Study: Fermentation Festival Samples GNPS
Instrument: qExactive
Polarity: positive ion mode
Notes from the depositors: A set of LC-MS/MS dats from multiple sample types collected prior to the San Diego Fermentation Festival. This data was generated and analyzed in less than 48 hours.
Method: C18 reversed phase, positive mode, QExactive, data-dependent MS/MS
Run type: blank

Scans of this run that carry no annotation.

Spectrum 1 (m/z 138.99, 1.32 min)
121.1013:2 121.0285:19 115.9702:100 114.9710:3

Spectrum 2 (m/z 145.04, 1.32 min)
142.9817:13 122.0193:100 121.9663:13 116.9664:11 104.0090:5 103.9555:2

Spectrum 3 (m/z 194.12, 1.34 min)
194.1174:22 170.9729:100 156.9573:10 152.9623:6 147.9570:7 142.9779:28 141.9703:54 135.0439:9 124.9679:2 119.9624:3 118.9545:8 116.9666:2

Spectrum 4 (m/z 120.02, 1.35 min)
120.0237:100 114.9710:35 102.0917:6 102.0135:15 100.0206:1

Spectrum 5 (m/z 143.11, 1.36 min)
143.1063:9 125.0961:11 120.0237:100 119.9620:4 118.9626:7 117.9664:7 116.9663:17 107.0858:7 102.0134:15

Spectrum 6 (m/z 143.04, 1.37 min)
140.9850:4 125.0963:7 120.0237:100 118.9625:5 117.9665:5 116.9662:13 107.0859:5 102.0134:15

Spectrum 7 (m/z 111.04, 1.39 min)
102.2145:100

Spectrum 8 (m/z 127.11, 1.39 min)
127.1117:19 116.9663:19 109.1014:100 109.0651:13 109.0283:3

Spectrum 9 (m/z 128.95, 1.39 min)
128.9508:100 123.9657:3 114.9713:18 111.1170:3 111.0807:35 111.0446:3 105.9553:4 103.9430:2 101.0601:7

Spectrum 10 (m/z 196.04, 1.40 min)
192.9654:3 190.9858:5 178.1668:13 173.0286:60 172.9922:61 172.9532:7 171.0129:62 154.9818:12 154.9417:3 144.9979:16 144.9610:100 142.9817:43 131.9518:3 130.9817:21 126.9507:4 116.9663:68

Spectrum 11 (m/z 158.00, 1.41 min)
158.0036:4 125.0026:100 111.9687:2 106.9922:81 102.0915:4

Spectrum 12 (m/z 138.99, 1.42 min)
121.1016:3 121.0285:21 115.9701:100 114.9709:3

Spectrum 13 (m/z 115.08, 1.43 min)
115.1231:5 115.0948:100 115.0756:60 114.9710:87

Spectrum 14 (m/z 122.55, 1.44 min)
117.9663:35 116.9663:100 110.9375:2 105.0339:13

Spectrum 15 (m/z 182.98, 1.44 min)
165.1268:3 165.0904:4 164.9937:7 159.9684:20 157.9980:7 155.9744:9 141.9777:63 141.9590:29 140.9822:3 139.9821:11 137.0960:3 131.9739:19 123.1173:3 117.9664:3 116.9663:10 113.9638:100 109.1015:3 105.0338:25

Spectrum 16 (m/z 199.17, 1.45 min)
193.9471:45 181.1584:7 158.0023:20 142.9816:21 125.0028:16 123.1163:4 121.1011:5 116.9661:16 111.1170:100 106.9924:7 100.0761:16

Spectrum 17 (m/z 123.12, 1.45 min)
123.1170:100 117.9664:73 116.9663:28 105.0450:7 105.0337:35 102.0923:5

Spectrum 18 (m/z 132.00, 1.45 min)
132.0036:3 122.0193:100 113.9640:21 107.9508:2 104.0090:8

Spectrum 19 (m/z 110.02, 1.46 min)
105.0036:100

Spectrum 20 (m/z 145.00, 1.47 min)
144.9975:3 142.9817:12 122.0194:100 121.9663:9 116.9664:10 104.0090:5

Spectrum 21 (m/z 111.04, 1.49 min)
100.2673:100

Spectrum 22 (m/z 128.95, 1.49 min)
128.9507:100 123.9653:4 118.9632:3 114.9719:2 111.1169:2 111.0807:28 111.0443:7 105.9553:7 101.0602:11

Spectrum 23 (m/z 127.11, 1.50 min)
127.1117:19 116.9663:21 109.1014:100 109.0652:17

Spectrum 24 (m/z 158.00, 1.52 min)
158.0030:4 125.0026:100 111.9687:3 106.9922:79 102.0916:5

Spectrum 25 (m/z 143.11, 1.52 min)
143.1065:12 140.9866:4 125.0963:12 125.0600:5 120.0237:100 119.9619:6 118.9626:8 117.9664:11 116.9664:20 107.0859:7 102.0135:11 101.9510:4

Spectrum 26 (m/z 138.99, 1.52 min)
121.1012:2 121.0285:21 115.9702:100 114.9709:3

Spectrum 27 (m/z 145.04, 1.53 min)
142.9816:13 122.0193:100 121.9663:10 116.9663:11 104.0090:5

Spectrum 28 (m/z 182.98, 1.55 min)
165.1275:3 165.0900:3 164.9935:6 159.9684:19 155.9739:3 141.9778:80 141.9592:35 140.9818:13 139.9822:15 137.1323:2 137.0959:2 131.9742:23 123.1171:3 117.9662:8 116.9664:16 113.9638:100 109.1013:7 105.0337:30

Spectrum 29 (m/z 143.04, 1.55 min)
125.0962:10 125.0596:4 120.0237:100 119.9621:4 118.9628:7 117.9663:5 116.9664:22 107.0858:4 102.0135:14

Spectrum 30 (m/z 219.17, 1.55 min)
213.9525:4 209.0695:11 203.1426:20 195.9432:100 194.9432:24 191.0592:35 189.0430:12 180.0541:2 177.9325:4 151.0284:6 133.0172:12 131.0017:3 121.1016:2 119.0859:3 115.0069:3

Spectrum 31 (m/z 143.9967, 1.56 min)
143.9967:5 141.9864:16 137.1270:4 132.9671:4 132.1414:4 125.9865:16 121.0272:6 120.9810:17 120.0234:10 118.9631:35 117.9796:4 116.9725:10 116.9654:5 115.9706:15 102.9707:100

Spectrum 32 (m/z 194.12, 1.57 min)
194.1174:26 170.9729:100 156.9572:10 152.9625:7 147.9570:7 142.9779:26 141.9703:54 135.0439:10 124.9676:2 119.9623:3 118.9546:6 116.9665:2

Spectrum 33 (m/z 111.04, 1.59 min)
111.0806:100 111.0443:65

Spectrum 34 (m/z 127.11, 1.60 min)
127.1118:15 116.9662:18 109.1014:100 109.0652:11 109.0287:2

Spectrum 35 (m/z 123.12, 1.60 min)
123.1170:100 117.9663:68 116.9666:11 105.0336:49 100.0248:8

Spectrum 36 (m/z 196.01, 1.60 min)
190.9849:9 178.1673:9 173.0287:45 172.9922:41 172.9767:6 172.9523:3 171.0130:48 154.9815:9 154.9417:3 144.9975:7 144.9610:100 142.9817:32 130.9818:2 126.9506:10 116.9664:62

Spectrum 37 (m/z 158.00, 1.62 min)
158.0039:4 125.0026:100 106.9922:82 102.0919:4

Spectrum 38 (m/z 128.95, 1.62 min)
128.9508:100 123.9654:3 114.9715:10 111.1173:4 111.0806:36 111.0441:8 105.9555:10 101.0601:9

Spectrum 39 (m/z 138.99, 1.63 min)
121.1011:2 121.0285:18 115.9701:100 114.9709:2

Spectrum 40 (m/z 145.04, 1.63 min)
142.9816:13 122.0193:100 121.9663:12 116.9664:10 104.0088:5

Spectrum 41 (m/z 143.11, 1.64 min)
143.1064:14 140.9843:7 125.0961:16 125.0599:5 120.0237:100 119.9619:3 118.9631:6 117.9658:9 116.9663:22 107.0858:11 102.0135:15 101.9510:3

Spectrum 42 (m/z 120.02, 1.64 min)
120.0237:100 114.9710:25 102.0918:3 102.0130:11

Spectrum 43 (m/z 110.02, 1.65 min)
105.0036:100 100.0249:92

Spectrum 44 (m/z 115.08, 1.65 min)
115.1233:5 115.0950:100 115.0755:52 115.0394:7 114.9712:75

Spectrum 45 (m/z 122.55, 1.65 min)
117.9664:36 116.9665:100 114.1050:2 105.0337:17 100.0243:2

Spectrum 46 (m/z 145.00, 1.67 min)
144.9973:4 142.9818:13 122.0194:100 121.9664:16 116.9664:10 104.0089:5 103.9557:2

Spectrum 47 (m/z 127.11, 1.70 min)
127.1117:18 116.9662:23 109.1014:100 109.0652:17 109.0288:2

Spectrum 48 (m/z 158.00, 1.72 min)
158.0040:6 125.0025:100 106.9922:81 102.0914:5

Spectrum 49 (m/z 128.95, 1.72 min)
128.9507:100 123.9652:3 114.9714:3 111.1166:6 111.0807:35 111.0442:2 105.9553:4 101.0598:8

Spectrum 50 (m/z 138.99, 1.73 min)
121.1012:2 121.0285:22 115.9701:100 114.9713:3

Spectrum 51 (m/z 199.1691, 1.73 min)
193.9465:32 181.1582:5 178.9229:4 176.0135:4 170.9774:4 167.9766:6 158.0030:15 142.9820:7 125.0966:3 125.0023:7 116.9662:13 111.1170:100 106.9921:6 100.0759:16

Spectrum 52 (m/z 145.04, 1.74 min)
142.9818:10 122.0194:100 121.9663:18 116.9663:9 104.0090:6

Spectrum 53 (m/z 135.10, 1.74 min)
116.9666:5 107.0859:100 107.0495:55 105.0700:6

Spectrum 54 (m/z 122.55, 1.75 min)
117.9661:38 116.9664:100 105.0339:13 100.0248:4

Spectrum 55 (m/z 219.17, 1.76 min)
213.9532:8 209.0693:8 203.1430:23 195.9431:100 195.9080:3 194.9431:19 191.0590:40 189.0432:14 177.9327:4 173.0488:4 161.1312:5 151.0276:5 141.0007:2 133.0173:9 131.0012:2 119.0857:4

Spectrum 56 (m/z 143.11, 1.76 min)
143.1067:12 140.9845:2 125.0961:16 125.0598:2 120.0237:100 119.9619:4 118.9630:6 117.9661:9 116.9663:15 107.0860:8 102.0134:14

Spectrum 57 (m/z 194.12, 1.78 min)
194.1174:42 171.0125:2 170.9967:3 170.9729:100 156.9573:12 152.9619:8 147.9570:8 142.9779:28 141.9703:51 135.0440:13 124.9675:2 119.9622:3 118.9543:7 116.9663:2 101.9519:2

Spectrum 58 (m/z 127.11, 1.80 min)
127.1118:18 116.9662:20 109.1014:100 109.0651:15

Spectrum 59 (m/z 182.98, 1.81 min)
165.0912:2 164.9937:7 159.9679:15 157.9979:2 155.9747:3 141.9776:76 141.9592:28 140.9818:6 139.9819:11 137.0961:2 131.9740:19 123.1166:5 116.9658:10 113.9638:100 109.1015:8 105.0338:34

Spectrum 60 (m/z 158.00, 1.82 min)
158.0028:5 125.0026:100 106.9922:77 102.0917:5

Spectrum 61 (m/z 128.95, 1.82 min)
128.9508:100 123.9656:5 114.9716:8 111.1172:9 111.0807:36 111.0446:4 105.9553:5 101.0601:10

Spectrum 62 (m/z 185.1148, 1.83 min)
185.1147:100 167.1425:16 167.1065:18 149.1326:16 149.0963:6 143.9741:8 139.1120:6 130.9814:5 121.1016:16 117.9797:15 116.9727:7 114.9566:16 111.0803:5 109.1014:8 109.0652:4 107.0860:17

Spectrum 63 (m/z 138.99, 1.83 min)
121.1016:2 121.0285:20 115.9701:100 114.9711:4

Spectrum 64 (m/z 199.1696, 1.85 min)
193.9468:40 181.1590:9 168.8044:5 167.9773:7 163.1477:6 158.0025:19 142.9818:7 125.0026:21 116.9662:21 111.1171:100 106.9921:8 100.0761:28

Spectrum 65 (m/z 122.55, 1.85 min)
117.9661:39 116.9663:100 105.0336:11 100.0246:2

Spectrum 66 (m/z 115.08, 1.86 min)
115.1236:4 115.0949:100 115.0757:48 114.9711:66

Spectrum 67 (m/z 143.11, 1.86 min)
143.1066:9 125.0963:12 125.0601:5 120.0237:100 119.9619:4 118.9631:6 117.9662:10 116.9665:16 107.0857:7 102.0135:16

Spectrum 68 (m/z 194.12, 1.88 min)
194.1174:46 171.0126:2 170.9730:100 156.9573:9 152.9624:7 147.9569:7 142.9780:27 141.9703:50 135.0439:16 124.9677:3 119.9622:3 118.9545:7 116.9660:2 101.9520:2

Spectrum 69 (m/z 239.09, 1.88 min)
239.0889:100 228.9126:5 221.1548:4 220.9582:4 218.9295:23 215.9638:33 200.9179:27 192.9478:38 178.1576:4 139.8772:4 137.0966:4 105.0338:4

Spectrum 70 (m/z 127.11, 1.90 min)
127.1118:14 116.9663:24 109.1014:100 109.0649:18 109.0284:3

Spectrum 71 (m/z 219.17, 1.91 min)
213.9530:9 209.0690:13 203.1429:23 195.9430:100 195.9079:3 194.9439:26 191.0587:39 189.0435:13 177.9332:5 177.0903:3 176.9331:3 151.0276:4 147.0341:3 133.0171:15 119.0858:4

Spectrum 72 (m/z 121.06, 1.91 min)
115.9701:100 105.0705:5 101.0720:4

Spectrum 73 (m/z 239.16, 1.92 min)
239.1618:63 234.7453:9 228.9134:12 218.9291:41 215.9639:53 200.9191:78 192.9479:100 118.8509:10

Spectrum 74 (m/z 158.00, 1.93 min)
158.0028:6 125.0026:100 106.9922:80 102.0916:5
